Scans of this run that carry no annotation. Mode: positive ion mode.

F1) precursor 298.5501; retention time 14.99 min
	281.2073 31
	279.2530 100
	270.2413 35
	268.3344 22
	265.1468 33
	254.2094 34
	252.8617 25
	215.1258 35
	177.9905 30
	161.1157 28

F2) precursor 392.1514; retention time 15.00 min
	375.3050 15
	279.0356 20
	268.1721 31
	267.1295 75
	266.1172 50
	265.1235 100
	251.0484 30
	195.1234 23
	173.0905 53
	149.0223 24

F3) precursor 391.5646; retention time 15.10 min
	377.2659 59
	373.2725 57
	331.0692 39
	267.1763 92
	266.0257 45
	265.1016 100
	251.0557 49
	195.0846 63
	173.0561 62
	149.0446 84

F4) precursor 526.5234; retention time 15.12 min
	510.3203 26
	509.9605 5
	509.3137 100
	508.4471 8
	400.2141 9
	399.2346 27
	328.1655 11
	327.1571 93
	283.2673 6
	221.1023 6

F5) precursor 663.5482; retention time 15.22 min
	608.3195 29
	607.3300 100
	552.2817 34
	551.2790 82
	496.3130 17
	495.2520 23
	490.3769 7
	489.3669 25
	405.2256 9
	283.2849 21

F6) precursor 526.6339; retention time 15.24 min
	511.2780 6
	510.3242 23
	509.3457 100
	508.4699 13
	493.3495 6
	399.1885 31
	328.1939 17
	327.1747 84
	283.2395 6
	207.1810 6

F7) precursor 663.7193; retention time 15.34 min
	609.3701 3
	608.2900 28
	607.3262 100
	553.2517 3
	552.2900 32
	551.3093 76
	497.2314 3
	496.2549 18
	495.2702 27

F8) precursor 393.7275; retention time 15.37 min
	335.2560 19
	309.2259 5
	291.1703 5
	270.1710 6
	269.1766 34
	268.1692 100
	267.1876 20
	251.1765 9
	211.1954 9
	199.1168 10

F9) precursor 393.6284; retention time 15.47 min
	375.2853 5
	335.2480 16
	291.0510 5
	270.0898 5
	269.1891 39
	268.1575 100
	267.1251 19
	251.1329 9
	211.1704 7
	199.1614 10

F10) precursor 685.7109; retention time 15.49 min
	669.4344 65
	657.2885 86
	634.9676 79
	616.5175 66
	615.4520 64
	585.4894 90
	465.3383 66
	430.0081 100
	429.1036 74
	275.1781 68

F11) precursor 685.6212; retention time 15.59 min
	674.3529 60
	669.2878 46
	666.6065 41
	666.3792 37
	638.3555 54
	616.4462 84
	615.4070 76
	553.0659 47
	430.0489 53
	429.0331 100

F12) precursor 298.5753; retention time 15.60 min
	279.2480 42
	279.0504 100
	256.1704 16
	254.2090 19
	252.8815 16
	251.1770 18
	236.1150 20
	131.1158 20
	130.0534 23
	128.1064 25

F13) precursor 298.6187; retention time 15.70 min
	280.7745 50
	280.3098 100
	279.2599 51
	278.0502 43
	261.2428 42
	254.0293 96
	253.1192 47
	251.2404 46
	227.2093 37
	133.1078 68

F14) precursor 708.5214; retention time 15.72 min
	689.3699 7
	664.3608 31
	663.4390 100
	639.5082 4
	608.3123 14
	607.3695 35
	552.3971 4
	551.3335 7
	323.3319 9

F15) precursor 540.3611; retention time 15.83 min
	524.4129 4
	523.5197 44
	523.1528 7
	522.5441 100
	327.1907 13
	284.2709 4
	256.2457 3

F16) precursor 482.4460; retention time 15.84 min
	466.3333 13
	465.3041 69
	463.3647 7
	453.2650 3
	356.2363 22
	355.2116 100
	325.2139 15
	284.1534 6
	283.1643 31

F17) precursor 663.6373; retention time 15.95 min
	608.2823 25
	607.3307 100
	553.2373 3
	552.2852 34
	551.3010 85
	544.4461 3
	543.3215 3
	496.3071 18
	495.2733 26

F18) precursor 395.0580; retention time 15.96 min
	378.2517 25
	377.3074 100
	376.8787 16
	311.2618 14
	270.1895 9
	269.1738 44
	268.1745 27
	267.1928 7
	251.0948 9
	195.0714 8

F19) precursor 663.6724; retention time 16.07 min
	608.2936 23
	607.3180 100
	553.2455 5
	552.2776 33
	551.3090 88
	543.3915 3
	496.2426 19
	495.2653 28

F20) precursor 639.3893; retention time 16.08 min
	620.4811 55
	601.4541 37
	581.4244 64
	577.3972 51
	563.3266 37
	467.2815 46
	360.1906 37
	359.1888 100
	303.2039 51
	283.2245 71

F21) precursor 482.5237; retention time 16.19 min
	467.3038 5
	466.3221 27
	465.3060 100
	464.9351 14
	464.3961 5
	284.1016 10
	283.1619 59
	177.0808 6

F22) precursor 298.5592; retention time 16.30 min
	284.8656 83
	281.1426 82
	280.9386 77
	279.1870 100
	278.2716 37
	219.0742 56
	202.8971 63
	198.9904 76
	195.0827 45
	176.9905 92

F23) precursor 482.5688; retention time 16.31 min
	467.3040 6
	466.3015 31
	465.3179 100
	464.4214 7
	284.1335 10
	283.1390 63
	177.1021 4

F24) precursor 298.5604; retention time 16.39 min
	280.9461 51
	280.1231 40
	279.1614 100
	253.2689 32
	252.7877 33
	252.1800 37
	239.0532 39
	219.0531 33
	205.0531 38
	110.0530 51

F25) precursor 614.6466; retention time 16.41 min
	598.2690 19
	597.3733 67
	596.4412 11
	416.2075 11
	415.2332 100
	358.0704 12
	357.0504 32
	310.3087 13
	309.2714 62
	281.2168 21

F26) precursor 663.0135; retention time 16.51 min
	608.2953 19
	607.2930 79
	552.2500 22
	551.2950 100
	543.3700 5
	496.2403 15
	495.2637 41
	483.3499 6
	283.2490 6
	233.1779 6

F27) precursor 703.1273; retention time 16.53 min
	701.3604 85
	685.2695 55
	684.4515 100
	683.3918 31
	598.1745 25
	570.2745 24
	569.4359 38
	503.2235 39
	454.8981 30
	419.1523 40

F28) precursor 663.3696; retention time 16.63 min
	608.3256 28
	607.3070 84
	552.2709 30
	551.8485 5
	551.2834 100
	543.4000 5
	541.1522 4
	496.2536 17
	495.2771 40
	233.1301 5

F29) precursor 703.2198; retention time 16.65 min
	701.4557 100
	685.2896 32
	685.0775 25
	683.5058 21
	674.4401 23
	570.2559 17
	503.2940 64
	441.7412 18
	399.4311 17
	309.1901 21

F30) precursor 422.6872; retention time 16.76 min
	407.2705 11
	406.2203 6
	405.3335 33
	350.2974 9
	337.2773 33
	336.2646 100
	322.2493 10
	239.1273 10
	148.1350 16
	134.1123 11

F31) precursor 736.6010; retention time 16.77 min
	574.4983 32
	558.5206 18
	557.4622 20
	556.4449 51
	539.4612 31
	538.5161 100
	456.3883 12
	280.2892 11
	276.2673 25
	259.2458 11

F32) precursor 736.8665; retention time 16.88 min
	558.5005 22
	557.5188 20
	556.4659 44
	539.5096 27
	538.5070 100
	480.3762 51
	474.3896 43
	457.3915 30
	456.3610 78
	236.1320 21

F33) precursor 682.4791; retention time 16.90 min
	665.3773 39
	563.3484 56
	541.3142 45
	461.1496 46
	447.5299 60
	429.0590 50
	425.2344 99
	299.1594 49
	291.0515 55
	233.1582 100

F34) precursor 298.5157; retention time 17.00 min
	279.1626 46
	263.7440 25
	263.2090 25
	254.3031 31
	253.1781 24
	246.1471 27
	241.2343 100
	195.0841 41
	182.1156 28
	146.9910 36

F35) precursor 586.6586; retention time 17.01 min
	532.2920 3
	531.3577 26
	530.3268 100
	476.3849 3
	475.3287 34
	474.3039 67
	283.2140 4

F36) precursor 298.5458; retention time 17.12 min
	281.1476 41
	280.1283 82
	279.1582 100
	253.2105 28
	252.0854 37
	242.9592 33
	228.1472 27
	195.1186 68
	143.1781 34
	113.0023 31

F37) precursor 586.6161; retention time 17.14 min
	569.3367 18
	569.0413 13
	568.4001 15
	531.4172 34
	530.3051 100
	475.2845 44
	474.2813 84
	372.1564 23
	283.2866 21
	281.2504 22

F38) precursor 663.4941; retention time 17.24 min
	647.2519 3
	608.3237 28
	607.3311 100
	552.2690 28
	551.2881 85
	544.3648 5
	543.3078 6
	496.2501 21
	495.2532 30

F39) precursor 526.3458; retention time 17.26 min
	510.3347 13
	509.3252 100
	508.4555 6
	507.3289 5
	328.1860 7
	327.1487 69
	283.1924 8
	271.1889 3
	270.2750 4
	221.1212 4

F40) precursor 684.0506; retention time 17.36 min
	430.0307 32
	429.0302 100
	393.4833 6
	359.8994 6
	358.9807 4
	356.0996 4
	355.0483 27
	325.0422 6
	270.9454 4
	268.9223 5

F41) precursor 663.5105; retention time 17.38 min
	608.2782 28
	607.3239 100
	552.3044 28
	551.3361 80
	543.3688 6
	496.2770 17
	495.2610 30

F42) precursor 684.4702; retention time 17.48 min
	431.0502 11
	430.0410 32
	429.0527 100
	374.9408 4
	361.4215 4
	360.7051 4
	358.9473 6
	356.0444 6
	355.0439 24
	268.8724 4

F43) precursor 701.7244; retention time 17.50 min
	685.8513 26
	683.5165 50
	656.3438 35
	654.3063 27
	541.2844 31
	523.1631 24
	503.1086 46
	444.9790 27
	406.9241 28
	233.1127 100

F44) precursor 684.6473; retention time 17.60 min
	664.4732 3
	431.0554 10
	430.0194 29
	429.0399 100
	394.9410 3
	356.0443 3
	355.0704 26
	326.9518 4
	284.9558 4
	268.9374 5

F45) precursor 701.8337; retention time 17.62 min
	689.4741 88
	656.4497 53
	614.2792 58
	578.2095 48
	503.3161 54
	407.2251 91
	394.7426 53
	309.3505 47
	291.1434 100
	233.1897 82

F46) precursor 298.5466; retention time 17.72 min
	279.1763 37
	275.8361 20
	274.7440 58
	268.1004 31
	252.7949 100
	250.7861 22
	209.1469 19
	195.2029 24
	155.1780 25
	132.9318 22

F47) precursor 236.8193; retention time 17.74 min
	207.1508 12
	203.0392 17
	195.0070 17
	191.1047 35
	189.1362 31
	185.0760 12
	175.0803 17
	159.1052 35
	157.1007 12
	118.0842 100

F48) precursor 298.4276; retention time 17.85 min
	280.7342 45
	280.1216 61
	276.8675 80
	274.8235 65
	271.1778 43
	254.2681 66
	252.7811 100
	252.0221 43
	250.7658 49
	239.1102 84

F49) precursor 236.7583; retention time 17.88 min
	207.1490 15
	203.0414 23
	195.0353 19
	191.1095 35
	189.1055 31
	185.0709 17
	176.1268 25
	175.0768 23
	159.1369 32
	118.0395 100

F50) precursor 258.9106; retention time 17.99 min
	241.0536 14
	240.2917 7
	240.1153 9
	239.0086 7
	235.7466 8
	233.8171 34
	230.1791 10
	216.1172 7
	212.0526 5
	173.9755 100

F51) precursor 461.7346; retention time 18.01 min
	443.1914 9
	430.3683 7
	429.4508 6
	429.3018 26
	191.0639 8
	182.0803 18
	181.0978 100
	177.0840 13
	153.0932 17
	151.0627 12

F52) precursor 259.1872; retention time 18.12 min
	245.0121 14
	241.8495 30
	240.1525 19
	238.9314 27
	235.7964 45
	233.8017 10
	213.0027 12
	173.9750 100
	131.0498 9
	108.0284 14

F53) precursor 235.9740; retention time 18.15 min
	203.0937 57
	191.1279 81
	189.0825 68
	185.0815 32
	176.0993 45
	175.1006 62
	159.1119 100
	157.0873 42
	147.1068 26
	131.0786 29

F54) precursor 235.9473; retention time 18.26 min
	216.9856 32
	207.1411 30
	203.0500 58
	191.1122 93
	189.1200 81
	176.0645 43
	175.1284 95
	159.1563 100
	157.1444 38
	147.1011 27

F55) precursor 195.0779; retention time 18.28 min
	177.8698 23
	176.8999 84
	175.9593 15
	175.0540 84
	174.8358 100
	165.0217 49
	151.0464 40
	143.9592 24

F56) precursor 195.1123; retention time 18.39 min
	193.0529 5
	176.9174 100
	175.8654 7
	175.0204 7
	163.0531 24
	152.0699 3
	151.8656 14
	130.1470 14
	118.0782 11
	104.0553 18

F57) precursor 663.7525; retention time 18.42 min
	617.5327 9
	608.3152 23
	607.3270 100
	564.6016 6
	552.2880 40
	551.3121 67
	544.3469 26
	543.3636 85
	496.1892 14
	495.2252 27

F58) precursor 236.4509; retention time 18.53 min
	217.0183 40
	207.0858 26
	203.0738 50
	191.1194 76
	189.1014 76
	185.0705 35
	175.1451 46
	159.1224 100
	157.1215 37
	147.1304 27

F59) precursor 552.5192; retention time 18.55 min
	524.0171 13
	523.7081 25
	523.4149 13
	493.2363 16
	492.6736 21
	491.8707 11
	491.5095 17
	491.1467 11
	362.9105 11
	361.8799 100

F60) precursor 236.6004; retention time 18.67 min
	207.0832 29
	203.0641 64
	191.0828 81
	189.1298 83
	185.1013 35
	176.1189 42
	175.1161 49
	159.1389 88
	147.0822 31
	118.0830 100

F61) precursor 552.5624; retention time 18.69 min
	523.6484 21
	495.1627 13
	493.4708 15
	492.1109 13
	491.8165 21
	491.0402 13
	490.1909 13
	362.8828 17
	361.8882 100
	359.8546 18

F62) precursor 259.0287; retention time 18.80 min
	248.8656 15
	241.8472 14
	240.0800 16
	235.8204 100
	230.9279 18
	227.8033 14
	214.7729 12
	213.0512 15
	211.1554 22
	173.9480 98

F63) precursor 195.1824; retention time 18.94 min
	192.9879 7
	185.9281 34
	179.0218 24
	178.0539 10
	176.9322 100
	175.9854 51
	174.9904 20
	155.0532 14
	123.1468 38
	117.1460 24

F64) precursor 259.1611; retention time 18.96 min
	256.9250 15
	254.8347 17
	239.0253 34
	235.8063 100
	230.8026 16
	217.0231 21
	213.0121 38
	173.9474 72
	158.1269 20
	119.0775 16

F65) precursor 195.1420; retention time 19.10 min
	176.8927 100
	175.9276 95
	154.9277 28
	146.9598 66
	118.1150 6
	113.8653 49

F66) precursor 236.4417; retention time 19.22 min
	217.0909 38
	207.0666 38
	203.0325 71
	191.1660 47
	189.2073 53
	176.1514 40
	175.1243 90
	159.0964 100
	156.9958 37
	147.0863 48

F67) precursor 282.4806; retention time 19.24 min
	266.2654 17
	265.1669 47
	263.2666 36
	260.8369 14
	247.2146 100
	245.2184 14
	241.8521 13
	153.0263 16
	149.1662 31
	107.1387 14

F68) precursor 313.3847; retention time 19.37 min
	306.3074 43
	296.0160 35
	294.2783 82
	291.7717 39
	287.0532 61
	257.1687 41
	187.1104 55
	149.1071 79
	135.0800 100
	123.1083 81

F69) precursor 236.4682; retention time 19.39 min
	217.0624 28
	203.1184 92
	191.1719 100
	189.0648 76
	185.0369 54
	176.1423 61
	175.0950 64
	159.1482 84
	157.1229 44
	118.0439 34

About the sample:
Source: Fungi
Instrument: amaZon X
Preparation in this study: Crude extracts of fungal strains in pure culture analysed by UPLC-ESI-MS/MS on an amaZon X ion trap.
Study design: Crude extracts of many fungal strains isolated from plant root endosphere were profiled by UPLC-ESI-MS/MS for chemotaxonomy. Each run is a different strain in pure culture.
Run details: setting: root endosphere isolate; material: crude extract of pure fungal culture; method: UPLC-ESI-MS/MS, amaZon X
Dataset: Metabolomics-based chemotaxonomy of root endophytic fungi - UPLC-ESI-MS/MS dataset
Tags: Endophytes, Fungi
